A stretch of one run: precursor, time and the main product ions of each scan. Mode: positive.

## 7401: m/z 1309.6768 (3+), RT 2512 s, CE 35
{"peaks": [[883.566, 12], [1069.687, 17], [1121.896, 10], [1178.959, 13], [1182.635, 14], [1205.268, 10], [1248.196, 22], [1291.388, 13], [1364.697, 15], [1373.615, 26], [1421.577, 22], [1430.126, 100], [1430.936, 32], [1493.940, 10], [1551.674, 15], [1560.225, 65], [1561.039, 34], [1620.869, 16], [1690.229, 29], [1690.981, 11], [1748.893, 10], [1772.311, 15], [1807.308, 39], [1807.909, 28], [1849.192, 10], [1871.669, 40], [1933.582, 10], [1939.920, 24], [1957.138, 14], [1964.902, 16], [1966.408, 58], [1968.311, 12], [1978.077, 42], [1983.068, 76], [1992.994, 30], [1999.927, 11]]}

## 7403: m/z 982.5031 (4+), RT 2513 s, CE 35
{"peaks": [[809.405, 7], [810.474, 5], [867.258, 5], [868.013, 6], [916.515, 29], [917.314, 8], [948.429, 21], [954.092, 42], [954.698, 44], [1040.780, 9], [1041.424, 19], [1069.608, 21], [1070.552, 21], [1071.545, 8], [1122.401, 11], [1127.447, 13], [1128.096, 31], [1176.650, 9], [1182.414, 34], [1183.629, 9], [1200.091, 6], [1200.756, 5], [1205.976, 62], [1206.715, 5], [1237.076, 6], [1242.897, 5], [1248.216, 12], [1248.842, 100], [1374.818, 6], [1430.644, 17], [1431.318, 7], [1561.043, 13], [1959.997, 5], [1990.091, 8], [1993.062, 6], [1998.448, 13]]}

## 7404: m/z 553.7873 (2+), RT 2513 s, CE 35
{"peaks": [[219.033, 1], [279.235, 3], [325.742, 1], [326.346, 10], [350.135, 2], [414.896, 8], [419.346, 3], [456.372, 1], [465.854, 3], [474.256, 10], [474.944, 1], [478.285, 4], [479.478, 17], [488.360, 100], [530.894, 1], [535.883, 5], [536.494, 2], [544.940, 18], [629.369, 10], [688.571, 2], [757.448, 14], [828.466, 24], [829.594, 2], [975.526, 5]]}

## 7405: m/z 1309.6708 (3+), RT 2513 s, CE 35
{"peaks": [[883.530, 20], [1069.543, 23], [1070.605, 15], [1121.885, 19], [1182.597, 14], [1201.459, 12], [1202.583, 10], [1248.085, 32], [1280.799, 10], [1364.684, 21], [1365.594, 11], [1373.672, 22], [1421.546, 21], [1429.751, 49], [1430.525, 100], [1492.696, 12], [1551.939, 10], [1560.145, 65], [1560.857, 28], [1620.843, 16], [1690.233, 27], [1690.926, 18], [1749.021, 19], [1771.910, 36], [1772.622, 13], [1798.838, 17], [1799.659, 9], [1807.287, 62], [1807.983, 20], [1871.039, 12], [1871.959, 32], [1908.082, 11], [1962.653, 13], [1965.133, 26], [1981.877, 23], [1988.567, 15]]}

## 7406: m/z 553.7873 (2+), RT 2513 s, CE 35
{"peaks": [[219.026, 2], [279.216, 3], [326.266, 5], [350.209, 3], [414.685, 6], [415.403, 2], [419.345, 3], [465.584, 1], [466.443, 1], [474.367, 8], [478.281, 5], [479.507, 14], [480.380, 2], [488.492, 100], [489.722, 1], [536.149, 4], [545.036, 17], [629.376, 8], [630.300, 1], [688.544, 2], [757.436, 12], [758.549, 4], [828.499, 22], [829.470, 9], [975.454, 5], [976.513, 2]]}

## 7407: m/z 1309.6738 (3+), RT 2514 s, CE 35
{"peaks": [[883.508, 17], [1069.525, 17], [1121.427, 13], [1201.530, 12], [1248.157, 24], [1364.616, 11], [1373.363, 21], [1416.329, 11], [1421.274, 19], [1430.093, 100], [1552.050, 12], [1559.967, 54], [1560.603, 14], [1620.768, 21], [1690.283, 26], [1748.878, 15], [1771.810, 20], [1798.749, 26], [1807.199, 76], [1870.828, 15], [1871.571, 26], [1930.414, 18], [1953.307, 19], [1955.653, 18], [1966.823, 17], [1969.331, 74], [1974.181, 44], [1978.428, 13], [1983.176, 14], [1984.519, 11], [1985.370, 12], [1988.229, 14], [1989.829, 25], [1990.877, 14], [1992.650, 12], [1999.353, 12]]}

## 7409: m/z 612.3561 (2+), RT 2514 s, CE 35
{"peaks": [[219.011, 3], [387.332, 8], [405.256, 39], [415.387, 2], [453.804, 6], [481.078, 4], [503.324, 36], [504.300, 2], [518.193, 2], [526.221, 100], [526.954, 21], [527.680, 2], [545.981, 20], [551.206, 3], [559.855, 91], [561.797, 3], [593.607, 2], [597.379, 2], [601.405, 4], [603.451, 15], [604.320, 2], [714.414, 13], [743.556, 11], [778.367, 2], [801.455, 8], [806.425, 4], [807.608, 8], [808.558, 2], [819.437, 68], [906.501, 8], [932.456, 2], [990.568, 7], [1005.564, 63], [1051.577, 9], [1052.710, 3], [1118.705, 6]]}

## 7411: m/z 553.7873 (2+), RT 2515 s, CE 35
{"peaks": [[219.119, 2], [279.255, 3], [326.302, 5], [327.358, 2], [350.257, 2], [414.746, 5], [415.478, 2], [419.283, 2], [465.704, 2], [474.331, 6], [474.972, 1], [478.308, 5], [479.534, 14], [480.322, 1], [488.496, 100], [531.094, 2], [536.109, 6], [545.034, 17], [629.436, 8], [630.543, 1], [688.498, 2], [757.493, 11], [758.519, 3], [828.487, 22], [829.572, 7], [975.568, 5], [976.641, 2]]}

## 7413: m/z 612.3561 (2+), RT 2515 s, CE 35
{"peaks": [[219.132, 3], [387.406, 6], [388.397, 3], [405.246, 34], [406.321, 5], [481.302, 3], [482.229, 2], [489.249, 4], [502.365, 2], [503.475, 23], [504.388, 2], [526.257, 2], [527.068, 13], [546.258, 15], [551.841, 1], [560.041, 100], [591.210, 2], [595.137, 2], [603.432, 10], [604.085, 6], [654.031, 2], [714.515, 8], [715.455, 3], [743.449, 7], [744.458, 3], [801.511, 3], [819.421, 47], [820.461, 16], [877.178, 1], [906.507, 5], [907.517, 2], [990.585, 4], [991.682, 3], [1005.554, 35], [1006.602, 20], [1118.684, 3]]}

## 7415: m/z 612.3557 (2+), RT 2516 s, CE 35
{"peaks": [[219.177, 2], [387.354, 8], [405.297, 33], [481.380, 5], [489.328, 3], [503.252, 34], [504.302, 2], [525.772, 21], [526.500, 71], [537.290, 2], [545.922, 17], [546.836, 2], [551.026, 3], [559.852, 100], [560.545, 3], [594.221, 4], [601.304, 2], [603.429, 19], [714.465, 11], [742.729, 2], [743.573, 12], [780.717, 2], [801.470, 8], [802.569, 2], [806.552, 4], [807.594, 4], [819.456, 65], [877.527, 2], [906.545, 10], [990.482, 9], [1005.620, 65], [1051.670, 5], [1052.689, 3], [1074.509, 2], [1077.557, 2], [1118.729, 4]]}

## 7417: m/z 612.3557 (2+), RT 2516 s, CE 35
{"peaks": [[219.149, 4], [387.316, 5], [405.294, 34], [406.402, 8], [453.840, 1], [481.278, 5], [482.289, 1], [487.232, 1], [489.488, 3], [503.497, 32], [504.616, 2], [526.307, 2], [526.969, 12], [546.126, 15], [560.049, 100], [561.091, 2], [591.375, 1], [601.425, 3], [603.439, 14], [604.106, 7], [714.485, 10], [715.387, 2], [742.644, 2], [743.506, 8], [744.613, 4], [801.514, 3], [819.467, 50], [820.522, 20], [906.605, 6], [907.637, 3], [990.576, 4], [991.618, 2], [1005.598, 45], [1006.615, 25], [1052.805, 1], [1118.608, 2]]}

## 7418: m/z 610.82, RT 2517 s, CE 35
{"peaks": [[245.038, 1], [415.176, 1], [480.355, 1], [525.514, 100], [526.469, 6], [561.082, 2]]}

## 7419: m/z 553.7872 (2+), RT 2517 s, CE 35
{"peaks": [[218.990, 2], [279.193, 4], [326.237, 7], [327.279, 1], [350.221, 3], [414.825, 4], [419.325, 2], [465.678, 2], [474.486, 6], [478.231, 5], [479.536, 11], [480.360, 2], [488.467, 100], [489.511, 1], [530.860, 1], [536.245, 5], [545.018, 19], [629.401, 9], [630.507, 2], [688.487, 2], [757.419, 12], [758.491, 4], [828.457, 19], [829.473, 8], [975.480, 3], [976.573, 2]]}

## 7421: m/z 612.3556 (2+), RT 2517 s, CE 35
{"peaks": [[219.158, 3], [387.342, 7], [405.258, 40], [453.800, 5], [481.264, 6], [489.495, 4], [495.840, 2], [503.293, 27], [504.369, 2], [526.305, 91], [527.115, 10], [537.147, 2], [545.927, 18], [559.866, 100], [560.581, 2], [562.398, 2], [597.515, 1], [601.530, 4], [603.460, 18], [714.508, 14], [742.457, 1], [743.602, 11], [801.440, 5], [806.581, 2], [807.664, 3], [819.473, 72], [842.567, 2], [877.573, 2], [906.618, 10], [990.537, 8], [1005.577, 64], [1006.594, 3], [1051.497, 4], [1052.647, 3], [1077.477, 2], [1118.625, 3]]}

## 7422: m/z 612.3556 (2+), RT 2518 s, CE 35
{"peaks": [[219.070, 4], [387.361, 6], [405.274, 29], [406.380, 6], [481.244, 4], [489.680, 2], [503.502, 36], [504.408, 2], [518.570, 1], [526.763, 11], [527.603, 1], [545.916, 13], [546.553, 6], [551.282, 2], [560.046, 100], [561.306, 2], [601.379, 3], [603.580, 19], [714.430, 9], [715.461, 3], [743.470, 8], [744.498, 3], [801.440, 4], [819.444, 51], [820.538, 15], [877.624, 1], [906.537, 7], [907.603, 2], [932.565, 1], [933.530, 1], [990.489, 5], [991.473, 1], [1005.596, 42], [1006.670, 19], [1118.792, 3], [1119.675, 2]]}

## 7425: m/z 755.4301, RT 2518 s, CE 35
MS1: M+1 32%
{"peaks": [[355.189, 1], [454.256, 4], [507.298, 2], [525.374, 11], [585.399, 63], [596.436, 3], [606.330, 4], [607.391, 4], [624.369, 100], [709.518, 3], [737.390, 10]]}

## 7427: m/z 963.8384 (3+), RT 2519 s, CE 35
{"peaks": [[549.473, 7], [781.021, 6], [809.443, 31], [843.799, 6], [846.066, 14], [854.652, 16], [883.517, 8], [900.204, 9], [901.975, 8], [902.808, 25], [911.214, 50], [1041.146, 28], [1041.748, 12], [1069.481, 64], [1070.527, 20], [1090.258, 6], [1091.491, 5], [1110.515, 6], [1162.575, 5], [1171.308, 26], [1182.647, 20], [1183.603, 8], [1204.544, 7], [1252.551, 12], [1253.219, 17], [1279.658, 7], [1288.441, 62], [1329.735, 9], [1352.464, 100], [1966.290, 8], [1983.743, 20], [1984.697, 14], [1985.438, 5], [1991.056, 6], [1993.478, 9], [1994.685, 8]]}

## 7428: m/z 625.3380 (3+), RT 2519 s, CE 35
{"peaks": [[279.219, 2], [350.159, 1], [478.375, 3], [509.218, 2], [532.871, 37], [572.358, 5], [581.871, 61], [582.801, 1], [594.109, 10], [610.204, 1], [613.798, 4], [649.576, 2], [688.523, 2], [699.178, 10], [763.215, 22], [779.509, 4], [788.655, 2], [798.726, 100], [799.828, 2], [863.471, 1], [872.278, 89], [873.202, 5], [879.400, 2], [1846.120, 1], [1874.689, 1]]}

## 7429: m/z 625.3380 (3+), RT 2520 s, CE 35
{"peaks": [[279.232, 2], [478.378, 1], [509.076, 4], [532.827, 39], [572.373, 4], [581.802, 47], [582.547, 1], [586.570, 2], [594.022, 10], [610.017, 2], [613.788, 3], [688.568, 4], [699.167, 7], [763.123, 22], [779.458, 2], [788.485, 3], [798.553, 100], [799.188, 11], [800.062, 1], [863.361, 1], [872.148, 88], [873.494, 1], [1796.415, 1]]}

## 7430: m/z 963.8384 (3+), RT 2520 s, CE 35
{"peaks": [[549.337, 9], [781.007, 14], [809.483, 51], [810.569, 14], [843.470, 10], [845.947, 10], [846.660, 12], [854.442, 23], [855.290, 15], [883.494, 8], [902.797, 29], [910.995, 40], [911.654, 46], [1032.631, 11], [1041.366, 50], [1069.533, 97], [1070.661, 38], [1091.692, 11], [1162.844, 8], [1171.162, 25], [1171.965, 25], [1182.562, 23], [1183.634, 12], [1252.931, 25], [1279.836, 22], [1288.090, 37], [1288.871, 53], [1329.761, 13], [1352.148, 48], [1352.926, 100], [1935.160, 9], [1940.533, 20], [1954.681, 9], [1985.378, 10], [1987.528, 10], [1991.139, 89]]}

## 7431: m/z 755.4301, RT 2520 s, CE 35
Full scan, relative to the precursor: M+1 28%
{"peaks": [[355.294, 2], [454.234, 4], [507.377, 2], [525.303, 9], [585.376, 62], [596.548, 2], [606.381, 4], [607.374, 4], [624.359, 100], [737.407, 11]]}

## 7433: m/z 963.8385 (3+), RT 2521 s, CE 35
{"peaks": [[549.301, 10], [780.893, 17], [809.483, 39], [843.553, 11], [846.013, 23], [846.940, 8], [854.731, 21], [897.256, 10], [900.031, 9], [902.653, 34], [911.161, 88], [1032.909, 18], [1041.344, 55], [1069.562, 100], [1070.560, 31], [1091.656, 10], [1171.334, 35], [1182.605, 30], [1183.640, 10], [1204.614, 12], [1252.504, 13], [1253.164, 20], [1279.896, 17], [1288.412, 92], [1329.737, 18], [1352.084, 52], [1352.749, 84], [1889.807, 9], [1912.213, 14], [1913.249, 14], [1948.293, 8], [1957.377, 9], [1974.635, 7], [1981.279, 25], [1987.050, 9], [1998.881, 10]]}

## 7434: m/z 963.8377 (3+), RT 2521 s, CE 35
{"peaks": [[781.669, 9], [809.463, 30], [846.099, 18], [854.624, 23], [855.547, 8], [900.227, 7], [902.368, 17], [903.176, 19], [911.297, 74], [912.176, 11], [1041.380, 44], [1042.227, 8], [1069.525, 87], [1070.584, 33], [1091.747, 7], [1171.374, 23], [1182.709, 23], [1183.712, 14], [1204.817, 8], [1252.866, 16], [1279.850, 11], [1287.943, 7], [1288.700, 53], [1329.746, 11], [1352.509, 100], [1353.310, 41], [1921.846, 9], [1928.974, 11], [1953.611, 20], [1973.919, 8], [1976.127, 9], [1981.053, 36], [1982.698, 11], [1988.080, 12], [1996.360, 9], [1999.658, 11]]}

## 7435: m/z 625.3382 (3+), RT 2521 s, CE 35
{"peaks": [[279.148, 2], [478.237, 3], [509.181, 3], [532.805, 40], [533.515, 2], [572.648, 6], [576.293, 1], [581.869, 56], [583.045, 1], [586.356, 1], [594.172, 7], [610.463, 2], [613.660, 2], [649.658, 1], [688.491, 2], [699.189, 10], [763.246, 23], [779.512, 2], [788.806, 2], [798.726, 100], [799.627, 3], [872.304, 76], [873.406, 1], [874.089, 1], [879.364, 2]]}

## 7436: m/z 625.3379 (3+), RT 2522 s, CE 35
{"peaks": [[279.084, 2], [478.307, 1], [508.990, 3], [532.703, 39], [533.698, 1], [572.420, 4], [575.999, 2], [581.814, 51], [583.376, 1], [586.401, 2], [594.039, 11], [610.112, 1], [613.722, 2], [688.438, 3], [699.098, 9], [763.081, 21], [779.426, 2], [788.574, 2], [798.647, 100], [799.733, 1], [822.358, 1], [872.172, 75], [873.156, 1], [879.172, 2], [1857.860, 2]]}

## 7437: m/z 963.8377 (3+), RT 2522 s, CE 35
{"peaks": [[549.387, 7], [623.366, 7], [717.044, 6], [781.014, 12], [809.488, 34], [843.431, 8], [845.936, 18], [854.525, 28], [883.546, 9], [902.444, 32], [911.025, 54], [1032.532, 11], [1041.045, 38], [1041.840, 9], [1069.512, 100], [1091.600, 6], [1162.463, 10], [1171.117, 18], [1182.530, 33], [1204.642, 10], [1252.625, 17], [1279.648, 15], [1288.250, 61], [1329.656, 17], [1343.564, 6], [1352.167, 90], [1352.820, 10], [1820.949, 6], [1950.011, 9], [1961.089, 7], [1972.769, 11], [1979.823, 6], [1983.745, 6], [1994.798, 10], [1996.739, 19], [1997.784, 6]]}

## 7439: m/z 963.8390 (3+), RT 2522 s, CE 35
{"peaks": [[549.456, 6], [781.031, 12], [809.420, 30], [810.606, 7], [846.046, 11], [854.491, 20], [855.221, 6], [883.455, 5], [897.268, 7], [902.493, 20], [911.193, 46], [1032.743, 12], [1041.277, 41], [1069.555, 75], [1070.624, 20], [1091.570, 9], [1110.587, 6], [1171.045, 18], [1171.694, 11], [1182.643, 20], [1183.672, 6], [1204.524, 6], [1252.577, 8], [1253.232, 10], [1279.636, 9], [1288.444, 65], [1329.664, 10], [1352.506, 100], [1926.772, 10], [1975.239, 6], [1981.472, 8], [1986.521, 9], [1991.088, 10], [1995.901, 5], [1997.342, 12], [1998.904, 23]]}

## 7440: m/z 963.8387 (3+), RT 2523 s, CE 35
{"peaks": [[781.266, 10], [809.476, 44], [810.448, 7], [846.192, 13], [854.686, 25], [883.559, 8], [897.280, 7], [902.704, 32], [911.231, 68], [1032.590, 10], [1041.101, 28], [1041.773, 22], [1069.534, 74], [1070.558, 36], [1071.634, 7], [1110.631, 8], [1171.422, 29], [1172.259, 7], [1182.701, 23], [1183.802, 8], [1252.574, 11], [1253.272, 18], [1279.890, 15], [1288.153, 34], [1288.981, 52], [1329.659, 12], [1352.487, 100], [1353.269, 31], [1948.967, 24], [1952.227, 12], [1977.071, 16], [1986.780, 57], [1989.599, 13], [1990.760, 8], [1997.580, 10], [1999.075, 27]]}

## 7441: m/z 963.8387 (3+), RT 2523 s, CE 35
{"peaks": [[549.297, 6], [780.883, 15], [809.479, 37], [843.541, 7], [845.988, 18], [854.465, 23], [883.543, 8], [897.024, 8], [902.421, 25], [910.998, 51], [1032.485, 7], [1041.109, 35], [1069.527, 95], [1091.816, 8], [1110.502, 8], [1171.164, 22], [1182.726, 34], [1204.566, 8], [1244.109, 7], [1252.655, 28], [1279.637, 13], [1288.230, 67], [1329.620, 20], [1352.236, 100], [1895.786, 12], [1921.670, 9], [1958.783, 8], [1968.801, 6], [1974.427, 10], [1977.849, 7], [1983.427, 25], [1992.206, 9], [1994.482, 25], [1996.978, 6], [1998.161, 10], [1999.176, 9]]}

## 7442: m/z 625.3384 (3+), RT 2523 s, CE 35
{"peaks": [[279.202, 2], [478.359, 2], [509.072, 3], [532.820, 33], [533.543, 2], [572.502, 8], [576.295, 2], [581.890, 61], [582.631, 1], [586.521, 3], [593.937, 5], [594.543, 4], [610.328, 2], [613.690, 2], [688.470, 2], [699.194, 8], [763.209, 21], [779.672, 2], [788.521, 1], [798.751, 100], [799.652, 2], [872.318, 84]]}

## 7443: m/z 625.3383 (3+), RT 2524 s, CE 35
{"peaks": [[279.175, 2], [350.165, 1], [478.346, 2], [509.180, 6], [532.732, 47], [572.463, 8], [581.794, 62], [584.471, 1], [586.321, 2], [592.909, 1], [593.892, 8], [594.509, 2], [610.283, 3], [613.491, 4], [649.409, 2], [658.274, 2], [688.452, 4], [699.130, 13], [763.067, 24], [763.740, 3], [779.458, 2], [788.516, 1], [798.481, 90], [799.091, 22], [864.836, 1], [872.188, 100], [873.414, 2], [1796.965, 2], [1873.794, 1]]}

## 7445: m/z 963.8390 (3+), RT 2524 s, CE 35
{"peaks": [[549.470, 7], [781.019, 15], [809.531, 32], [846.042, 12], [854.494, 25], [883.447, 5], [897.111, 6], [902.458, 25], [911.057, 55], [1032.734, 10], [1041.031, 35], [1069.522, 75], [1070.450, 7], [1090.118, 6], [1091.617, 8], [1171.186, 29], [1182.617, 20], [1204.570, 5], [1244.251, 6], [1252.613, 17], [1279.552, 16], [1288.302, 52], [1329.650, 13], [1343.551, 5], [1352.246, 100], [1820.947, 7], [1934.329, 7], [1951.804, 10], [1959.050, 6], [1965.742, 9], [1981.290, 9], [1982.183, 12], [1988.282, 72], [1991.045, 13], [1994.450, 29], [1997.842, 14]]}

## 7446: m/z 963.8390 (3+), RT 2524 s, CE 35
{"peaks": [[549.328, 10], [781.309, 21], [809.472, 35], [810.521, 9], [845.994, 7], [846.614, 10], [854.373, 13], [855.078, 18], [883.471, 7], [897.476, 9], [902.732, 26], [911.008, 31], [911.697, 49], [1032.774, 14], [1041.423, 46], [1042.338, 13], [1069.505, 72], [1070.573, 42], [1163.663, 6], [1171.388, 29], [1172.197, 23], [1182.522, 18], [1183.684, 14], [1252.962, 26], [1279.711, 8], [1280.582, 8], [1288.506, 59], [1289.393, 31], [1329.739, 11], [1352.027, 24], [1352.864, 100], [1879.673, 7], [1898.840, 6], [1908.221, 7], [1992.104, 8], [1994.997, 77]]}

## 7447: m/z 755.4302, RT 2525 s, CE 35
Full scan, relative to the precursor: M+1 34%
{"peaks": [[355.285, 1], [454.339, 4], [507.299, 2], [508.362, 1], [525.415, 10], [585.396, 59], [596.410, 2], [606.363, 3], [607.442, 3], [624.370, 100], [737.406, 10]]}

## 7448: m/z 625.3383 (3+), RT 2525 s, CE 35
{"peaks": [[279.235, 3], [350.278, 2], [478.389, 2], [509.147, 2], [532.967, 49], [566.795, 1], [572.625, 4], [576.033, 2], [576.869, 1], [581.970, 84], [583.407, 2], [584.127, 1], [586.575, 2], [593.902, 7], [594.503, 3], [610.363, 2], [649.527, 2], [658.529, 1], [688.437, 4], [699.231, 11], [700.126, 2], [763.294, 26], [764.181, 3], [779.754, 4], [788.731, 2], [798.581, 59], [799.239, 57], [800.229, 2], [863.487, 1], [864.316, 2], [872.291, 100], [873.095, 21], [873.803, 1], [1766.609, 1], [1778.482, 1], [1859.017, 2]]}

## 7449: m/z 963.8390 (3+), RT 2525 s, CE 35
{"peaks": [[549.292, 8], [781.400, 12], [809.471, 19], [810.524, 16], [846.321, 9], [854.511, 9], [855.279, 22], [902.365, 11], [903.014, 16], [911.394, 60], [912.196, 21], [1033.291, 9], [1041.062, 12], [1041.838, 30], [1042.645, 8], [1069.542, 48], [1070.561, 51], [1071.552, 15], [1090.627, 6], [1111.514, 6], [1171.526, 18], [1172.220, 18], [1182.623, 12], [1183.614, 13], [1184.752, 6], [1244.922, 7], [1253.440, 21], [1280.150, 12], [1288.683, 31], [1289.289, 40], [1329.565, 6], [1352.430, 16], [1353.213, 100], [1957.295, 8], [1970.035, 7], [1995.044, 11]]}

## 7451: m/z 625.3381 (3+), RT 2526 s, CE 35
{"peaks": [[219.164, 1], [279.164, 3], [478.292, 3], [509.584, 5], [532.378, 1], [532.987, 44], [567.056, 1], [572.540, 10], [576.159, 1], [581.954, 77], [582.974, 1], [586.436, 2], [594.216, 7], [595.031, 2], [610.300, 4], [613.408, 2], [649.713, 1], [688.476, 3], [689.528, 1], [698.899, 5], [699.702, 7], [763.267, 24], [764.114, 4], [779.392, 2], [780.112, 2], [788.766, 2], [798.727, 100], [799.592, 20], [800.554, 1], [863.719, 1], [864.716, 1], [872.056, 51], [872.745, 56], [879.177, 2], [879.936, 1], [1859.129, 4]]}

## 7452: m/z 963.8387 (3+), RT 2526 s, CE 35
{"peaks": [[781.199, 18], [809.437, 33], [810.477, 19], [846.229, 14], [847.232, 9], [854.560, 11], [855.228, 17], [902.808, 25], [910.948, 22], [911.602, 66], [912.470, 12], [1032.920, 11], [1041.371, 39], [1042.184, 34], [1069.530, 59], [1070.607, 53], [1071.557, 17], [1163.290, 10], [1171.510, 20], [1172.214, 23], [1182.706, 18], [1183.634, 10], [1253.150, 20], [1254.018, 15], [1280.417, 20], [1288.452, 18], [1289.274, 77], [1330.721, 14], [1352.902, 100], [1353.809, 37], [1916.565, 9], [1959.461, 11], [1981.859, 97], [1984.297, 12], [1990.380, 8], [1991.280, 52]]}

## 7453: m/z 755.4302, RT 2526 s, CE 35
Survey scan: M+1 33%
{"peaks": [[355.210, 2], [454.289, 4], [455.324, 1], [507.392, 2], [508.407, 2], [525.302, 10], [526.380, 4], [585.362, 60], [586.407, 27], [596.420, 2], [606.456, 3], [607.447, 4], [608.516, 2], [624.364, 100], [625.455, 48], [737.477, 8], [738.412, 4]]}

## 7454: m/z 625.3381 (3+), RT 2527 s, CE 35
{"peaks": [[279.265, 3], [350.271, 2], [478.401, 2], [509.238, 2], [533.054, 46], [572.735, 5], [576.154, 2], [582.060, 100], [585.065, 1], [586.377, 2], [587.138, 1], [594.225, 10], [595.022, 2], [610.314, 3], [614.033, 3], [688.523, 5], [689.634, 1], [699.224, 11], [700.199, 2], [763.291, 19], [764.243, 6], [779.378, 2], [780.135, 2], [788.642, 1], [789.694, 1], [798.800, 95], [799.687, 29], [801.058, 1], [863.850, 1], [864.819, 1], [872.350, 83], [873.240, 36], [879.319, 4], [880.116, 1], [893.505, 1], [1809.660, 1]]}

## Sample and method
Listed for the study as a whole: food metagenome, blank sample
Acquired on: LTQ-FT (Thermo Fisher Scientific)
Sample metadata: organism: food metagenome; food: Yogurt
Study: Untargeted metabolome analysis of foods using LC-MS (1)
